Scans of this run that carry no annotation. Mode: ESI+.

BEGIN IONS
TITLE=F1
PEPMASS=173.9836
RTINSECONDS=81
111.981 31
120.079 9
125.964 7
128.036 10
129.106 7
130.035 8
132.956 17
132.966 14
133.002 6
137.051 9
142.949 11
149.012 8
150.958 6
153.006 11
155.071 11
155.975 52
156.967 8
157.086 6
157.977 8
158.117 9
165.007 8
168.973 9
170.957 13
173.984 100
END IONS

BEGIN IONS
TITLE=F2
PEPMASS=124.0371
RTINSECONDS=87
96.040 12
113.013 12
124.038 100
END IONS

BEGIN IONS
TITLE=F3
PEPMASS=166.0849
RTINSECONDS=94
84.957 13
102.944 7
107.045 5
110.033 5
112.078 7
113.962 5
119.046 7
120.079 100
121.080 6
125.070 7
125.985 15
133.976 6
141.012 5
142.982 7
143.993 6
162.002 23
162.915 3
163.017 6
163.046 8
163.088 3
166.081 44
END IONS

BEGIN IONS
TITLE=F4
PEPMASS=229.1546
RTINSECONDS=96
106.049 6
110.072 5
116.074 4
119.049 7
127.087 11
128.000 5
128.985 5
129.923 6
130.069 5
151.089 6
154.932 10
157.128 5
160.114 7
162.006 5
163.934 9
166.160 6
169.097 6
171.996 6
177.106 5
195.151 8
208.055 5
209.965 5
211.142 5
212.988 5
215.144 5
216.126 5
225.029 4
229.152 100
END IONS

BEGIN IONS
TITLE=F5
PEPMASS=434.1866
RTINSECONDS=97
95.059 3
112.039 3
126.056 3
127.084 3
150.003 2
151.085 5
168.089 2
169.094 6
173.094 2
182.996 2
201.071 4
201.127 3
205.114 3
235.065 3
240.174 2
260.142 3
266.105 3
272.110 4
272.141 2
306.127 4
323.153 3
364.307 2
374.170 3
375.157 2
406.675 3
416.177 6
417.185 3
434.187 100
END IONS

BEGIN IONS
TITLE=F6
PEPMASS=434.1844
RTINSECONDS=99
131.122 29
169.062 43
169.097 53
171.107 28
188.108 45
190.131 31
201.069 100
212.164 27
219.134 33
221.127 36
234.080 27
242.038 28
245.007 36
257.194 56
269.110 31
272.104 33
290.105 32
291.188 27
306.142 45
314.780 28
323.160 32
348.143 48
370.156 28
416.173 40
416.195 42
432.177 45
432.200 74
432.245 72
END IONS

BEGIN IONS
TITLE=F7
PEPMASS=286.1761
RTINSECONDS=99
101.078 13
102.050 12
129.102 22
133.031 11
137.061 17
141.098 14
153.042 14
166.100 13
169.097 20
170.091 12
172.983 11
173.092 14
175.113 21
190.053 17
199.149 25
200.099 14
205.778 14
210.104 14
215.013 12
215.139 51
229.029 12
233.159 12
234.133 11
257.251 12
266.150 13
271.140 12
278.077 12
286.179 100
END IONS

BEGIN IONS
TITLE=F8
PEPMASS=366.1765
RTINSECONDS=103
98.064 3
101.068 7
116.069 10
123.053 42
124.055 4
136.072 4
140.080 3
182.079 3
203.097 3
223.119 6
226.121 9
228.102 3
229.159 5
244.123 3
251.114 86
251.155 3
252.114 15
259.062 4
281.148 4
292.139 3
329.179 5
346.059 4
347.180 6
348.148 5
364.148 8
364.200 4
364.660 3
366.177 100
END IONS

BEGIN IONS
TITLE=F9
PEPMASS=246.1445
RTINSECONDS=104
84.078 22
86.093 77
104.053 10
115.049 26
120.079 19
121.068 10
128.087 11
129.101 18
130.048 10
130.090 21
132.100 100
136.075 12
143.119 46
165.071 10
165.098 10
170.048 13
177.119 10
189.121 33
197.081 10
200.140 14
202.138 11
206.999 10
213.177 10
224.129 25
227.099 27
228.138 12
228.170 11
229.119 34
END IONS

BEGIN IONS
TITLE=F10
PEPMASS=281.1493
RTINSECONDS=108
87.054 4
91.050 10
116.069 3
119.047 11
120.050 4
120.081 4
130.061 3
130.083 4
136.074 100
137.074 9
147.042 6
156.080 3
159.109 4
177.071 3
196.127 4
200.070 3
221.135 3
222.025 4
249.031 3
262.148 5
263.103 3
263.131 4
264.122 7
266.132 6
270.145 5
272.140 3
275.175 4
281.151 71
END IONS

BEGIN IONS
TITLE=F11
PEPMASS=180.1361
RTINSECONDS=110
84.078 32
85.081 7
86.094 100
87.100 3
111.112 3
116.067 14
118.084 5
129.100 93
130.995 3
132.099 20
133.029 3
133.103 3
136.073 4
139.093 3
145.025 5
146.124 4
147.026 4
151.017 3
152.144 6
154.042 3
157.133 56
157.969 10
161.125 5
162.054 4
163.069 5
163.092 3
167.117 4
170.058 4
END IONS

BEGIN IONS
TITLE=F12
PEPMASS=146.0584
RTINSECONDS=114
84.078 2
91.051 2
104.051 2
117.054 5
118.062 38
133.042 3
143.042 2
146.058 100
END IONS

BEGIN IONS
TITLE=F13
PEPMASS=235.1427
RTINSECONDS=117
84.080 15
86.094 39
110.069 56
118.082 10
119.049 12
120.064 13
120.079 24
121.061 8
129.101 25
142.066 11
164.119 17
166.053 15
166.089 19
171.084 10
176.067 16
187.145 9
188.073 9
199.104 15
203.135 19
209.083 9
211.121 9
212.143 41
214.060 10
223.158 29
226.140 23
229.119 9
233.147 14
235.142 100
END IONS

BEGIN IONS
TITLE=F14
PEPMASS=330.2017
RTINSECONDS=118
86.094 20
102.052 7
114.053 9
116.068 20
127.083 12
129.103 7
130.053 7
132.101 14
155.079 8
171.111 14
173.089 11
186.125 24
187.105 13
200.100 8
201.087 12
203.140 8
211.140 7
213.159 7
214.118 36
215.100 16
215.133 12
217.117 100
218.124 9
243.133 13
295.125 8
312.160 11
328.143 12
330.204 93
END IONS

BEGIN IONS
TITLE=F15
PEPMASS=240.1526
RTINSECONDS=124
80.039 3
84.079 7
85.027 2
86.092 7
110.069 27
111.065 2
114.091 6
115.093 2
116.069 20
117.070 5
120.078 8
126.053 3
129.101 4
156.073 2
157.059 2
166.059 16
178.132 5
182.156 5
199.178 5
205.148 3
206.130 4
209.163 8
219.101 3
222.115 3
223.157 5
234.119 5
235.116 10
240.152 100
END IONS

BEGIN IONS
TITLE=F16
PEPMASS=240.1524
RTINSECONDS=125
93.042 10
110.068 45
114.089 8
116.069 80
117.076 18
129.103 19
130.080 13
132.060 10
133.034 17
137.024 9
139.045 11
144.093 11
150.030 10
156.027 11
160.038 10
166.062 21
175.122 10
177.007 9
185.117 9
200.975 11
209.169 16
220.278 12
221.111 9
223.155 16
224.997 11
234.125 23
236.121 13
240.151 100
END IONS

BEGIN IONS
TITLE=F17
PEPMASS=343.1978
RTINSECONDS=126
84.039 29
84.078 32
86.094 94
116.068 65
120.077 22
131.116 23
136.077 18
143.119 35
155.113 19
157.091 20
171.111 22
175.098 28
181.091 20
185.094 28
200.137 31
201.137 24
212.097 26
228.139 19
229.067 29
229.149 21
267.133 21
276.131 24
310.161 21
325.133 20
326.141 21
326.167 37
341.187 28
343.200 100
END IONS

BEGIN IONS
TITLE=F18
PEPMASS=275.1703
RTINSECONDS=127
84.037 8
85.037 100
110.069 9
116.068 21
116.104 7
129.102 15
132.060 6
143.117 10
147.118 10
149.083 6
155.108 8
159.064 5
188.069 13
197.129 27
213.123 7
215.139 76
216.139 10
221.103 5
228.117 9
245.033 8
247.141 6
256.179 6
261.197 6
262.111 5
266.134 9
269.159 6
273.183 5
275.170 53
END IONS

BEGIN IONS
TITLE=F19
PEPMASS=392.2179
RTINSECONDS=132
91.051 12
114.090 21
116.068 29
120.079 40
136.074 100
137.080 20
147.040 14
159.095 13
189.079 12
206.079 16
209.093 12
235.122 12
244.131 32
245.126 18
249.157 36
260.126 29
261.121 12
262.129 12
271.121 12
277.150 41
355.166 20
374.166 12
385.160 13
389.709 18
390.157 13
390.200 16
390.669 12
392.222 84
END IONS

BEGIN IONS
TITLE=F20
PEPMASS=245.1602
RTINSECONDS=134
83.082 3
85.037 100
86.039 4
86.093 60
87.096 3
114.054 3
120.077 5
124.102 2
129.103 4
132.032 2
132.099 5
142.123 5
144.110 2
149.012 2
166.108 2
185.128 50
186.131 4
195.116 2
197.145 2
198.118 2
199.181 4
200.067 2
225.102 2
227.135 3
227.173 3
229.153 2
232.079 2
238.772 2
END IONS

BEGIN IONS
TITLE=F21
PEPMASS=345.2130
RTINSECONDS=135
86.093 59
116.067 28
118.083 16
119.086 8
132.098 20
141.102 17
155.114 29
157.098 9
169.096 15
183.112 23
186.126 62
187.108 12
187.123 13
198.082 10
198.108 9
200.139 100
201.123 42
214.117 68
215.127 13
228.134 88
229.119 31
232.125 14
265.155 9
311.104 10
327.202 19
328.186 21
329.188 10
345.215 67
END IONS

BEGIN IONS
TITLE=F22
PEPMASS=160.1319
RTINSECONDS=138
86.094 86
87.087 7
98.971 10
114.091 13
114.130 9
114.970 6
115.074 8
116.986 10
117.050 9
118.975 6
146.961 7
158.029 10
160.131 100
END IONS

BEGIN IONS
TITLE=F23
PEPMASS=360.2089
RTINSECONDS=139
86.094 89
110.068 20
116.069 42
120.081 34
132.100 25
143.113 24
166.085 21
185.126 35
189.134 26
200.129 54
203.091 21
215.137 53
217.148 35
228.136 31
231.168 34
242.147 36
243.134 100
246.151 43
247.133 27
249.119 27
258.096 25
263.139 27
276.167 27
342.199 28
352.669 21
357.200 25
358.164 53
358.193 30
END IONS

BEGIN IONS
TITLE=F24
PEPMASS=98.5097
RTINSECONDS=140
86.999 100
95.011 37
96.008 40
END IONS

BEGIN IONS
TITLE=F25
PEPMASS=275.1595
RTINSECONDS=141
86.095 24
97.100 11
110.070 27
117.103 10
120.079 12
136.073 12
146.118 14
164.111 12
168.053 13
179.109 26
183.148 11
196.128 20
197.119 19
207.100 16
219.122 19
228.116 11
230.132 11
239.142 12
249.089 11
256.150 12
256.195 20
257.139 14
258.108 12
258.155 12
258.172 14
260.144 11
273.191 34
275.160 100
END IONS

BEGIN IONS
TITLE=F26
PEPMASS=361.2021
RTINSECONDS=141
84.041 11
86.093 32
102.052 16
118.084 9
120.079 51
147.113 12
158.093 11
172.108 10
175.116 9
176.108 17
198.132 8
201.125 11
215.112 14
215.136 10
221.128 100
222.132 15
225.157 8
229.116 27
232.142 8
243.132 19
247.113 16
249.123 38
311.182 9
345.231 12
352.194 15
352.701 11
359.193 15
361.203 57
END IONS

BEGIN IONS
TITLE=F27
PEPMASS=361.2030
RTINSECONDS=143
86.094 48
87.099 14
101.071 13
102.052 16
116.071 18
120.079 100
121.081 19
158.094 35
171.110 16
175.113 21
177.100 17
185.127 22
201.124 21
215.115 22
215.139 24
221.129 100
222.132 31
228.140 16
229.119 37
242.144 14
243.133 49
247.113 24
249.125 41
310.677 15
323.686 14
345.218 15
359.209 27
361.208 54
END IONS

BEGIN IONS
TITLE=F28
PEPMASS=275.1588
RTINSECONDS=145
83.048 11
86.093 21
98.059 9
102.091 10
115.051 14
117.066 13
120.060 9
129.099 20
132.098 13
133.022 9
136.073 10
142.047 9
142.085 9
160.041 9
173.124 24
181.086 11
196.128 11
201.023 10
212.124 13
214.151 18
215.119 17
235.117 11
238.108 12
239.142 10
241.129 10
253.086 11
272.141 10
275.158 100
END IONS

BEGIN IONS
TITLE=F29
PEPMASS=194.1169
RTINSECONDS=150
120.023 3
120.078 100
121.080 12
135.045 9
139.039 5
147.078 5
147.118 4
148.013 7
149.098 5
151.973 5
152.956 5
164.987 3
169.024 5
171.981 5
173.053 5
174.968 5
175.126 4
177.087 4
178.091 6
191.107 3
194.120 92
END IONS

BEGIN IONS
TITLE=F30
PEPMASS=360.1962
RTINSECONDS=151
86.093 38
104.051 11
116.066 26
120.078 8
132.099 8
141.102 13
155.116 15
163.060 8
183.114 12
189.121 11
200.138 100
201.104 6
201.147 11
213.114 11
217.134 18
228.106 9
228.134 72
229.151 59
243.116 10
245.129 15
247.120 12
263.141 7
283.163 6
284.078 6
284.198 7
342.186 9
358.189 17
360.194 63
END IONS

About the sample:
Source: Mus musculus
MS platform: maXis
Sample: health: NASH, HCC, no IgA; method: reverse phase C18, ESI positive, maXis Impact HD; material: feces; genotype: Iga knockout; treatment: high-fat diet; strain: C57Bl/6; time: 11 months; antibiotics: none; extract: ethanol-water (9:1)
Title: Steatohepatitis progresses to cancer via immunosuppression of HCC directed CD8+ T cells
